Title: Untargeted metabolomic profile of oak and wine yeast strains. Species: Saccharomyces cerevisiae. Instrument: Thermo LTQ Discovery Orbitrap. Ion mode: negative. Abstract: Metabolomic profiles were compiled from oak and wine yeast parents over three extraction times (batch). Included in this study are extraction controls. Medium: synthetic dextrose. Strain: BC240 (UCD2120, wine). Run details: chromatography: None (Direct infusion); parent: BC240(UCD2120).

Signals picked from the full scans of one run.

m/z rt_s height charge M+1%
78.959 10 4.1e5 - -
339.201 10 7.6e4 - -
95.014 10 7.0e4 - -
254.904 10 4.5e4 - -
323.029 10 3.1e4 - -
776.471 10 2.8e4 - -
272.056 11 3.6e5 - -
314.980 11 1.9e5 - -
495.043 11 1.4e5 - -
224.948 11 1.2e5 - -
244.014 11 8.9e4 - -
281.970 11 8.4e4 - -
168.991 11 7.9e4 - -
243.030 11 7.4e4 - -
184.986 11 6.6e4 - -
280.986 11 6.0e4 - -
277.024 11 1.4e6 1 5
379.069 11 2.9e5 1 13
390.791 11 1.1e5 - -
138.981 11 5.4e4 - -
269.213 11 4.8e4 - -
244.023 11 4.5e4 - -
154.999 11 3.3e4 - -
111.009 12 4.4e5 - -
393.085 12 2.1e5 - -
434.930 12 1.2e5 - -
115.041 12 9.3e4 - -
378.073 12 9.0e4 - -
406.764 12 8.1e4 - -
229.012 12 7.2e4 - -
129.020 12 5.4e4 - -
171.007 12 4.4e4 - -
146.046 12 2.4e6 1 5
277.033 12 4.6e5 - -
306.077 12 3.7e5 - -
270.840 12 2.6e5 - -
450.903 12 1.7e5 - -
280.995 12 6.3e4 - -
272.066 12 6.2e4 - -
310.012 12 6.1e4 - -
